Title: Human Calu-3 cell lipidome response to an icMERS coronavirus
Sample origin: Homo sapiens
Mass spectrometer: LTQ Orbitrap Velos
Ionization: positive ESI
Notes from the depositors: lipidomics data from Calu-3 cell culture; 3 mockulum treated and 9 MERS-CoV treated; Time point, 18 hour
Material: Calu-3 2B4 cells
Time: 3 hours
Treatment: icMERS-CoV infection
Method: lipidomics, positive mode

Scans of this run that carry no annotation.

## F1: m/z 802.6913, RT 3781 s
msms <- data.frame(x = c(124.9999, 167.9801, 184.0737, 185.0771, 186.0781, 759.5297),
  intensity = c(0.03, 0.02, 1.00, 0.12, 0.03, 0.02))

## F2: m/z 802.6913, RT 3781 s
msms <- data.frame(x = c(183.9918, 184.9819, 186.0283, 603.6191, 661.7260, 759.6115, 783.7604, 784.7828, 802.6973),
  intensity = c(1.00, 0.12, 0.01, 0.01, 0.06, 0.05, 0.05, 0.10, 0.40))

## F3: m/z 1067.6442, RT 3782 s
msms <- data.frame(x = c(675.2059, 693.2930, 711.2992, 731.2682, 787.3322, 843.3939, 899.4570, 955.5190),
  intensity = c(0.02, 0.02, 0.01, 0.13, 0.54, 1.00, 0.42, 0.17))

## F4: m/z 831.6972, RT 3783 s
msms <- data.frame(x = c(104.1069, 125.0000, 184.0737, 185.0772, 350.3787, 385.2745, 448.3557),
  intensity = c(0.01, 0.03, 1.00, 0.12, 0.02, 0.10, 0.03))

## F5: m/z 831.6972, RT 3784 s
msms <- data.frame(x = c(184.0147, 185.0453, 385.3164, 446.3835, 448.4247, 633.7709, 647.8014, 691.6747, 789.7088, 814.7298),
  intensity = c(0.21, 0.03, 0.23, 0.02, 1.00, 0.02, 0.02, 0.03, 0.05, 0.20))

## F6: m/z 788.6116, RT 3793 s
msms <- data.frame(x = c(184.0198, 184.9013, 524.5002, 603.6213, 647.7118, 663.7429, 690.6482, 729.7073, 769.8740, 770.8321),
  intensity = c(1.00, 0.03, 0.01, 0.10, 0.35, 0.01, 0.01, 0.01, 0.02, 0.02))

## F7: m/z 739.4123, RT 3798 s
msms <- data.frame(x = c(339.9830, 347.4077, 365.3066, 592.6887, 614.6102, 618.5458, 619.5878, 640.5854, 721.6137, 722.4305),
  intensity = c(0.21, 0.27, 1.00, 0.09, 0.08, 0.13, 0.10, 0.15, 0.11, 0.34))

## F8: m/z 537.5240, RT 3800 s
msms <- data.frame(x = c(127.0506, 141.0318, 155.0838, 169.1414, 225.1644, 239.2734, 263.2382, 281.2525, 297.2738, 519.5794),
  intensity = c(0.14, 0.20, 0.23, 0.21, 0.49, 0.16, 0.40, 1.00, 0.36, 0.14))

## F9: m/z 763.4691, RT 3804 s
msms <- data.frame(x = c(184.0320, 322.0542, 389.4631, 407.4752, 621.7364, 622.7244, 639.7318, 665.7643, 744.9352, 746.3818),
  intensity = c(0.34, 0.24, 0.36, 1.00, 0.12, 0.07, 0.05, 0.06, 0.04, 0.31))

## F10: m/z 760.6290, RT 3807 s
msms <- data.frame(x = c(184.0006, 281.0431, 283.0356, 420.3560, 421.3757, 431.1168, 503.1438, 504.1929, 505.1483, 619.6879),
  intensity = c(0.26, 0.16, 0.09, 0.09, 0.12, 0.10, 0.09, 0.09, 0.23, 1.00))

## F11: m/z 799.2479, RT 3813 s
msms <- data.frame(x = c(184.0473, 185.1220, 657.6896, 658.8129, 738.6870, 739.6935, 740.7668, 755.8310, 780.8412, 781.7994),
  intensity = c(0.94, 0.04, 0.17, 0.12, 0.14, 1.00, 0.25, 0.07, 0.08, 0.15))

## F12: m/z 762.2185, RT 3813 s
msms <- data.frame(x = c(183.9900, 281.0492, 283.0236, 431.0926, 505.1250, 506.1470, 507.1702, 619.7490, 620.6544, 621.6371),
  intensity = c(0.58, 0.14, 0.17, 0.11, 0.18, 0.13, 0.20, 0.11, 1.00, 0.30))

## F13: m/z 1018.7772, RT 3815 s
msms <- data.frame(x = c(406.4292, 407.3959, 414.3284, 706.5265, 714.6339, 856.6143, 958.9305, 959.5485, 960.6910, 1000.9019),
  intensity = c(0.30, 0.17, 0.13, 0.16, 0.15, 0.50, 0.23, 0.24, 0.12, 1.00))

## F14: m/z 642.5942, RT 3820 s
msms <- data.frame(x = c(104.0182, 231.9399, 264.2683, 278.2845, 369.2998, 383.3181, 490.1680, 495.4632, 537.4948, 624.6212),
  intensity = c(0.11, 0.11, 0.39, 0.26, 0.16, 0.28, 0.12, 0.11, 0.14, 1.00))

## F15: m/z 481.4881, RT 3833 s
msms <- data.frame(x = c(111.1211, 388.4692, 389.4774, 406.4738, 407.4775, 408.4928, 426.4798, 427.4237, 481.4898),
  intensity = c(0.01, 0.04, 0.01, 0.17, 0.03, 0.03, 1.00, 0.17, 0.16))

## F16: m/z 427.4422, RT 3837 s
msms <- data.frame(x = c(269.1461, 286.2042, 287.2408, 300.2640, 301.2612, 314.2925, 315.2709, 329.3257, 343.3355, 407.3898),
  intensity = c(0.60, 0.59, 0.65, 0.55, 0.59, 0.56, 1.00, 0.81, 0.73, 0.51))

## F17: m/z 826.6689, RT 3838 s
msms <- data.frame(x = c(183.9420, 627.5505, 646.6651, 664.6985, 685.6550, 725.6193, 766.6589, 767.6528, 783.6113, 791.5379),
  intensity = c(1.00, 0.16, 0.07, 0.03, 0.22, 0.04, 0.24, 0.72, 0.13, 0.03))

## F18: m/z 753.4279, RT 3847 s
msms <- data.frame(x = c(263.3071, 339.9929, 361.3627, 377.8066, 379.3718, 392.3542, 709.5569, 733.6357, 734.8965, 736.2957),
  intensity = c(0.01, 0.20, 0.31, 0.01, 1.00, 0.02, 0.02, 0.01, 0.02, 0.39))

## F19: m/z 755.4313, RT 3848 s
msms <- data.frame(x = c(340.0770, 361.3704, 362.3932, 363.3702, 379.3737, 380.3813, 381.3676, 695.5272, 737.8278, 738.4658),
  intensity = c(0.21, 0.36, 0.23, 0.23, 1.00, 0.68, 0.74, 0.20, 0.38, 0.50))

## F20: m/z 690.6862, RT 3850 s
msms <- data.frame(x = c(183.9489, 439.4141, 453.3209, 496.5887, 565.3472, 579.4387, 630.6314, 632.8206, 672.5775, 673.6411),
  intensity = c(0.36, 0.09, 0.13, 0.63, 1.00, 0.74, 0.07, 0.12, 0.53, 0.16))

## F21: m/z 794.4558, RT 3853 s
msms <- data.frame(x = c(120.9662, 124.9996, 146.9820, 164.0085, 184.0737, 307.3000, 589.5553, 611.5382, 735.5313, 751.5618),
  intensity = c(0.05, 0.03, 0.12, 0.06, 1.00, 0.04, 0.04, 0.03, 0.11, 0.06))

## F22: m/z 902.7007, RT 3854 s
msms <- data.frame(x = c(183.9783, 592.5186, 717.8184, 719.6979, 760.8100, 761.7755, 842.1143, 842.7908, 843.6710, 884.9058),
  intensity = c(1.00, 0.11, 0.04, 0.03, 0.04, 0.13, 0.09, 0.21, 0.13, 0.07))

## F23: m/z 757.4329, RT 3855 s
msms <- data.frame(x = c(184.0096, 342.0748, 343.1462, 364.4327, 382.6872, 697.6830, 698.6480, 738.7134, 739.8441, 740.5657),
  intensity = c(0.13, 0.51, 0.27, 0.18, 0.31, 0.88, 0.48, 0.20, 0.84, 1.00))

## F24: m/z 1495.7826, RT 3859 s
msms <- data.frame(x = c(598.2927, 692.9247, 891.6329, 892.5554, 894.7162, 897.6903, 1324.1495, 1436.2947, 1463.1210, 1478.7802),
  intensity = c(0.42, 0.40, 1.00, 0.42, 0.37, 0.62, 0.37, 0.42, 0.36, 0.44))

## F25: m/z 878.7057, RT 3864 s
msms <- data.frame(x = c(125.0000, 184.0738, 185.0773, 186.0781, 878.7070),
  intensity = c(0.02, 0.47, 0.02, 0.01, 1.00))

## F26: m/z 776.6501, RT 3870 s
msms <- data.frame(x = c(183.9805, 184.9801, 371.0233, 385.3703, 392.3007, 577.5712, 591.6046, 635.6774, 652.7713, 758.7605),
  intensity = c(1.00, 0.07, 0.04, 0.02, 0.06, 0.04, 0.09, 0.11, 0.04, 0.03))

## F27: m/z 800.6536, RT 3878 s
msms <- data.frame(x = c(184.0008, 461.3892, 504.3671, 532.5054, 560.5692, 659.6777, 739.6460, 740.6398, 741.7106, 782.8542),
  intensity = c(1.00, 0.02, 0.04, 0.02, 0.02, 0.14, 0.02, 0.22, 0.08, 0.02))

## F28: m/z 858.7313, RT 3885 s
msms <- data.frame(x = c(184.0638, 385.4286, 474.4919, 673.7350, 717.7920, 798.7820, 799.7346, 815.7092, 816.7593, 840.7893),
  intensity = c(0.22, 0.10, 0.31, 0.26, 0.20, 0.11, 0.10, 1.00, 0.18, 0.31))

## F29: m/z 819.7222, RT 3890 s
msms <- data.frame(x = c(183.9507, 184.9575, 185.9684, 634.6277, 759.7214, 760.5636, 801.7463),
  intensity = c(1.00, 0.29, 0.12, 0.10, 0.02, 0.03, 0.15))

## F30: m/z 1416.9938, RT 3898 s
msms <- data.frame(x = c(798.7030, 825.7803, 1097.2594, 1221.7833, 1262.8473, 1340.1334, 1357.8004, 1373.1947, 1398.3036, 1399.7531),
  intensity = c(0.32, 0.30, 0.33, 0.32, 0.39, 0.45, 0.29, 0.30, 1.00, 0.76))

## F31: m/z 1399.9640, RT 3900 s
msms <- data.frame(x = c(575.6873, 822.6783, 829.0652, 850.4076, 851.7067, 1173.2045, 1286.2401, 1313.5546, 1356.1951, 1382.2882),
  intensity = c(0.36, 0.41, 0.36, 0.80, 0.65, 0.56, 0.36, 0.36, 0.48, 1.00))

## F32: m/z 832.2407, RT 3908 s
msms <- data.frame(x = c(149.0452, 184.0738, 221.0849, 225.0435, 281.0518, 285.0102, 299.0624, 341.0185, 355.0709, 359.0293),
  intensity = c(0.87, 0.40, 0.94, 0.49, 0.99, 0.76, 0.78, 0.51, 1.00, 0.42))

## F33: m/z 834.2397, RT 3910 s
msms <- data.frame(x = c(149.0450, 221.0847, 225.0431, 239.0952, 281.0517, 285.0099, 299.0622, 355.0704, 356.0710, 357.0679),
  intensity = c(0.54, 0.63, 0.26, 0.24, 0.56, 0.25, 0.37, 1.00, 0.49, 0.67))

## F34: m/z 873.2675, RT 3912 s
msms <- data.frame(x = c(183.9633, 184.9607, 599.5430, 687.7265, 812.8635, 813.7065, 814.7496, 829.5480, 854.8746, 855.8083),
  intensity = c(0.44, 0.15, 0.69, 0.20, 0.14, 1.00, 0.46, 0.14, 0.29, 0.22))

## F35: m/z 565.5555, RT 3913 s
msms <- data.frame(x = c(141.0439, 155.0732, 169.1260, 183.1477, 239.1834, 253.1894, 281.2669, 291.2969, 297.2675, 309.2900),
  intensity = c(0.20, 0.26, 0.27, 0.24, 0.21, 0.46, 0.25, 0.46, 0.50, 1.00))

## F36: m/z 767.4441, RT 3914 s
msms <- data.frame(x = c(339.9781, 375.4087, 393.4016, 620.7393, 642.6890, 669.6216, 707.5900, 708.6639, 749.7908, 750.4790),
  intensity = c(0.19, 0.35, 1.00, 0.17, 0.19, 0.15, 0.20, 0.12, 0.17, 0.28))

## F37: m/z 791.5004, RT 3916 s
msms <- data.frame(x = c(183.9742, 321.9272, 417.3995, 435.4185, 605.5853, 606.6053, 645.7455, 667.6602, 772.8934, 774.2382),
  intensity = c(0.19, 0.19, 0.53, 1.00, 0.07, 0.61, 0.11, 0.13, 0.07, 0.24))

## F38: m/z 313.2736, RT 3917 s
msms <- data.frame(x = c(81.0062, 83.1146, 95.0027, 97.0264, 109.0476, 123.0420, 137.0176, 239.2010, 257.2085, 313.2699),
  intensity = c(0.21, 0.21, 0.27, 0.13, 0.28, 0.16, 0.15, 0.77, 0.92, 1.00))

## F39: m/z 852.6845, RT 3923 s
msms <- data.frame(x = c(183.9888, 660.7635, 672.7606, 674.7407, 690.7868, 711.7098, 791.6739, 792.6807, 793.6948, 834.9164),
  intensity = c(1.00, 0.03, 0.64, 0.06, 0.30, 0.86, 0.03, 0.53, 0.58, 0.04))

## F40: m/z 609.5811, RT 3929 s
msms <- data.frame(x = c(97.1011, 111.1169, 268.3004, 269.3037, 286.3109, 287.3144, 340.3581, 341.3612, 590.6241, 591.6280),
  intensity = c(0.03, 0.02, 1.00, 0.38, 0.06, 0.02, 0.31, 0.15, 0.10, 0.14))

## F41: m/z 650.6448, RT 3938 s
msms <- data.frame(x = c(241.1526, 259.1812, 366.4129, 442.3592, 443.3016, 444.2855, 578.5480, 594.5255, 632.6505, 633.7062),
  intensity = c(0.04, 0.02, 0.03, 0.03, 0.06, 0.05, 0.04, 0.03, 1.00, 0.11))

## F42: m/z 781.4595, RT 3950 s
msms <- data.frame(x = c(339.9807, 389.3714, 405.9961, 407.3927, 656.6783, 657.7455, 721.5890, 762.9187, 763.7672, 764.4293),
  intensity = c(0.19, 0.42, 0.02, 1.00, 0.05, 0.03, 0.01, 0.02, 0.07, 0.22))

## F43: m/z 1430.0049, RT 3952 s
msms <- data.frame(x = c(575.6316, 576.6652, 602.8256, 603.6775, 857.0684, 1125.8981, 1288.5380, 1369.6427, 1411.4194, 1412.2800),
  intensity = c(1.00, 0.58, 0.56, 0.86, 0.45, 0.35, 0.31, 0.36, 0.71, 0.41))

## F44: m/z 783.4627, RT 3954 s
msms <- data.frame(x = c(340.0807, 342.0229, 390.4631, 391.4294, 407.4376, 409.4929, 723.5391, 724.6747, 765.5175, 766.5158),
  intensity = c(0.16, 0.20, 0.30, 0.34, 1.00, 0.75, 0.28, 0.14, 0.22, 0.53))

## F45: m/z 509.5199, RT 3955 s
msms <- data.frame(x = c(125.0715, 137.1491, 153.1089, 181.1556, 195.2191, 209.2369, 234.2456, 280.2994, 452.6749, 453.6535),
  intensity = c(0.07, 0.07, 0.07, 0.07, 0.07, 0.07, 0.07, 0.08, 0.07, 1.00))

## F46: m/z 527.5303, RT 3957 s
msms <- data.frame(x = c(148.1872, 269.3062, 270.3084, 297.3346, 298.3398, 318.0412, 329.0612, 396.6890, 508.5724, 509.5756),
  intensity = c(0.50, 0.51, 0.75, 0.53, 0.70, 0.48, 0.53, 0.48, 1.00, 0.80))

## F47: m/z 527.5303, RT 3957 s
msms <- data.frame(x = c(269.3019, 270.3125, 453.4247, 454.5022, 507.7649, 508.6827, 509.5673, 510.4280, 511.4595, 519.2267),
  intensity = c(0.02, 0.02, 0.02, 0.02, 0.02, 0.16, 1.00, 0.09, 0.02, 0.03))

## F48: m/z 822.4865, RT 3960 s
msms <- data.frame(x = c(183.9467, 493.6975, 639.6652, 698.6978, 763.5767, 764.7227, 779.7724, 803.8360, 804.7250, 805.5803),
  intensity = c(1.00, 0.03, 0.03, 0.04, 0.80, 0.04, 0.10, 0.03, 0.08, 0.05))

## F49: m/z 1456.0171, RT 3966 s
msms <- data.frame(x = c(577.7527, 602.7143, 603.7274, 851.5621, 852.7040, 876.6091, 878.7288, 879.6487, 880.7069, 1438.4491),
  intensity = c(0.48, 0.81, 0.67, 1.00, 0.54, 0.70, 0.84, 0.46, 0.59, 0.65))

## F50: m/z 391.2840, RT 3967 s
msms <- data.frame(x = c(71.0212, 113.0258, 148.9386, 167.0140, 261.0921, 279.1193, 294.3341, 355.4118, 373.3554, 374.4076),
  intensity = c(0.12, 0.24, 1.00, 0.23, 0.13, 0.83, 0.03, 0.02, 0.12, 0.03))

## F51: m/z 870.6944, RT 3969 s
msms <- data.frame(x = c(184.0195, 504.5345, 588.6290, 606.5508, 685.6970, 810.3495, 811.7010, 812.7705, 852.0572, 853.0352),
  intensity = c(1.00, 0.03, 0.02, 0.02, 0.05, 0.02, 0.10, 0.04, 0.06, 0.09))

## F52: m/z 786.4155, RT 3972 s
msms <- data.frame(x = c(183.9521, 339.2352, 364.2436, 392.2514, 395.3037, 420.3339, 448.3349, 474.3983, 767.7865, 768.6774),
  intensity = c(0.54, 0.10, 0.09, 1.00, 0.32, 0.18, 0.56, 0.13, 0.07, 0.28))

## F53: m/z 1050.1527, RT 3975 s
msms <- data.frame(x = c(268.3006, 269.3042, 296.3321, 297.3354, 507.5705, 524.5778, 525.5811, 526.5842, 527.5880),
  intensity = c(0.03, 0.02, 0.03, 0.02, 0.02, 0.49, 1.00, 0.54, 0.03))

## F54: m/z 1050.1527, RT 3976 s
msms <- data.frame(x = c(524.7629, 525.6853, 526.6440),
  intensity = c(0.64, 1.00, 0.41))

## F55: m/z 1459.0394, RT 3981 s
msms <- data.frame(x = c(601.4792, 857.6298, 858.6490, 867.7299, 875.6846, 883.4454, 898.5133, 1193.6552, 1399.0859, 1440.4648),
  intensity = c(0.28, 0.74, 0.36, 0.32, 1.00, 0.26, 0.32, 0.31, 0.34, 0.26))

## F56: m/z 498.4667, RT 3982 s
msms <- data.frame(x = c(480.5985, 481.5070),
  intensity = c(1.00, 0.92))

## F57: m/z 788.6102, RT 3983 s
msms <- data.frame(x = c(183.9890, 392.2967, 393.2931, 448.4962, 449.4042, 603.5924, 647.7094, 729.7239, 769.8199, 770.8177),
  intensity = c(1.00, 0.02, 0.04, 0.02, 0.03, 0.16, 0.93, 0.03, 0.03, 0.08))

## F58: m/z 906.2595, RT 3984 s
msms <- data.frame(x = c(149.0451, 184.0737, 221.0847, 225.0434, 281.0516, 299.0623, 341.0182, 355.0707, 359.0291, 429.0888),
  intensity = c(0.45, 0.81, 0.69, 0.36, 0.52, 0.37, 0.75, 1.00, 0.63, 0.32))

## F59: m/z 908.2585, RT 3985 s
msms <- data.frame(x = c(149.0450, 221.0845, 225.0433, 281.0512, 341.0179, 343.0156, 355.0702, 356.0706, 357.0681, 359.0286),
  intensity = c(0.75, 0.97, 0.52, 0.56, 0.77, 0.47, 1.00, 0.44, 0.54, 0.61))

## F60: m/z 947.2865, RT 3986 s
msms <- data.frame(x = c(677.8737, 860.8836, 863.8341, 866.8256, 888.1550, 912.8093, 913.5602, 930.0687, 930.9224, 931.8845),
  intensity = c(0.37, 0.30, 0.49, 0.99, 0.37, 0.48, 0.40, 0.77, 1.00, 0.53))
